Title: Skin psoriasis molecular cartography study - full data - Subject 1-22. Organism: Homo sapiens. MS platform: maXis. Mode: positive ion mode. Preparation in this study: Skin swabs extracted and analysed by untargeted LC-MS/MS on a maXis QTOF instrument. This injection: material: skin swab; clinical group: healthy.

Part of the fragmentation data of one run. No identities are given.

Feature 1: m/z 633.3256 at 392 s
[99.0790 (8), 133.0873 (6), 168.1103 (4), 175.0881 (4), 239.1473 (4), 513.3791 (10), 553.4443 (4), 555.4309 (4), 583.3145 (4), 633.3281 (100)]

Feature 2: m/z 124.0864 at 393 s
[107.0557 (13), 124.0877 (100)]

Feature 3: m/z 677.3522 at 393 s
[115.0785 (5), 133.0888 (6), 177.1129 (4), 215.1862 (4), 243.1504 (4), 557.4141 (10), 558.4221 (3), 597.4501 (5), 598.4571 (4), 677.3535 (100)]

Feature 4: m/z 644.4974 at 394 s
[117.0907 (44), 161.0935 (34), 177.1120 (37), 183.0606 (34), 189.1115 (34), 243.1164 (34), 417.2602 (34), 610.4192 (41), 627.4778 (39), 644.5055 (100)]

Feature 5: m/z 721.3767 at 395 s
[95.0870 (7), 102.0777 (7), 239.1281 (7), 259.1414 (7), 325.2478 (8), 601.4211 (15), 620.4483 (10), 641.4983 (7), 719.4304 (7), 721.3781 (100)]

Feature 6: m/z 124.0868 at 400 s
[123.0944 (18), 124.0357 (23), 124.0878 (100), 124.3980 (12)]

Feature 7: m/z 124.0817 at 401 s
[123.0940 (8), 124.0389 (13), 124.0863 (100)]

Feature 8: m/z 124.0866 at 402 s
[123.0803 (8), 124.0359 (14), 124.0854 (100)]

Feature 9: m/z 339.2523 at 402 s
[116.1583 (5), 213.1421 (11), 236.9384 (10), 243.0560 (15), 269.1302 (16), 297.2698 (8), 337.0321 (13), 337.1040 (12), 337.2480 (8), 339.2474 (100)]

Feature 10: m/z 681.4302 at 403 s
[128.0853 (4), 245.0718 (4), 253.1940 (5), 283.2678 (4), 351.2527 (100), 352.2576 (30), 353.2568 (12), 493.3298 (10), 511.3245 (4), 679.4531 (5)]

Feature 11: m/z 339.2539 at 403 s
[110.0713 (61), 139.0782 (60), 217.9666 (42), 245.2406 (63), 261.0606 (60), 279.1219 (74), 291.1318 (100), 297.1481 (38), 304.2753 (43), 337.1230 (49)]

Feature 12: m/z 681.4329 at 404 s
[133.0871 (8), 240.0930 (9), 291.2004 (9), 311.1351 (8), 351.2492 (100), 352.2514 (23), 354.2614 (9), 678.4083 (8), 679.4115 (8), 681.4345 (67)]

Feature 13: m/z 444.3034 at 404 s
[135.0790 (26), 189.0517 (23), 271.1568 (22), 312.9400 (28), 325.3148 (49), 331.1697 (27), 347.3166 (100), 348.3256 (27), 364.3256 (63), 399.2831 (22)]

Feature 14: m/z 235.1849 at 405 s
[86.0992 (100), 152.9914 (94), 220.2087 (78)]

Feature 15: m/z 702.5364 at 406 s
[101.0958 (16), 133.0827 (21), 147.1077 (17), 184.0739 (16), 191.1015 (24), 231.1196 (18), 283.2660 (16), 291.1895 (18), 503.3161 (31), 702.5328 (100)]

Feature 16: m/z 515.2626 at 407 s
[89.0634 (5), 102.0901 (10), 185.1287 (6), 239.1453 (11), 332.3114 (7), 467.3669 (7), 492.3424 (7), 513.2819 (7), 513.3556 (34), 515.2617 (100)]

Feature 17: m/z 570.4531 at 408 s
[133.0867 (25), 175.0965 (21), 267.1541 (18), 325.9498 (21), 371.2290 (100), 372.2363 (31), 383.2900 (23), 399.2394 (22), 429.2440 (19), 553.4399 (65)]

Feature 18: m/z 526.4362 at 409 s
[133.0839 (22), 177.1163 (8), 221.1338 (12), 239.1500 (8), 327.2008 (100), 328.2054 (7), 334.1659 (7), 509.4137 (18), 510.4057 (11), 526.4289 (80)]

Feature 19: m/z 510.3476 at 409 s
[133.0851 (12), 194.1293 (7), 253.1517 (9), 311.2946 (100), 312.3004 (22), 327.1998 (9), 407.1663 (7), 430.7102 (8), 495.3585 (7), 510.3492 (74)]

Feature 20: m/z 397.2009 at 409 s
[100.1231 (14), 107.0707 (12), 109.0963 (13), 133.0891 (10), 142.9425 (10), 182.0899 (9), 198.1335 (8), 317.2370 (10), 339.2556 (11), 397.2007 (100)]

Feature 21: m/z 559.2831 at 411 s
[139.0770 (15), 238.2434 (12), 254.1291 (13), 259.0762 (12), 264.1274 (12), 284.2532 (9), 285.2707 (10), 343.2534 (10), 479.3928 (48), 559.2873 (100)]

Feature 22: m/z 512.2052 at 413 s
[106.0702 (23), 183.2024 (17), 192.1437 (16), 197.1357 (20), 281.2456 (15), 287.0482 (18), 481.0298 (18), 493.2362 (16), 509.4126 (16), 512.2123 (100)]

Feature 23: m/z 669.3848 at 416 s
[217.1597 (6), 255.2299 (8), 287.2400 (7), 288.9342 (6), 363.2787 (7), 527.2794 (10), 565.3294 (6), 589.4271 (100), 590.4247 (38), 591.4310 (8)]

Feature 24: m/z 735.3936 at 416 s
[89.0576 (3), 128.0732 (3), 286.1393 (3), 292.2105 (3), 377.1643 (4), 527.3907 (2), 615.4448 (10), 633.4517 (4), 634.4559 (3), 735.3929 (100)]

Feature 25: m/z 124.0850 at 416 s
[81.0708 (6), 124.0864 (100)]

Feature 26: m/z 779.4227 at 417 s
[87.0423 (6), 115.0711 (5), 193.1200 (5), 456.2377 (6), 479.3216 (5), 659.4681 (18), 678.4905 (7), 679.4785 (6), 693.9965 (6), 779.4214 (100)]

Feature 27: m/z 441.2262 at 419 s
[151.0888 (10), 163.1476 (9), 203.1149 (9), 325.2009 (8), 331.1748 (11), 421.3364 (10), 441.2237 (100)]

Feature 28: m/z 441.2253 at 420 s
[125.0889 (6), 133.0854 (6), 151.0961 (10), 157.1219 (7), 171.1171 (7), 203.0853 (6), 295.1135 (6), 361.3246 (6), 405.3256 (5), 441.2282 (100)]

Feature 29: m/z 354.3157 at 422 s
[95.0180 (10), 101.0584 (8), 117.0764 (8), 135.0804 (8), 149.0958 (9), 313.2916 (25), 331.3031 (100), 332.3067 (39), 338.1275 (10), 354.3181 (65)]

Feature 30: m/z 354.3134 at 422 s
[99.0621 (5), 117.0724 (9), 147.0859 (6), 230.1410 (6), 251.2773 (6), 314.2902 (6), 331.3030 (100), 332.3088 (20), 349.3072 (7), 354.3172 (74)]
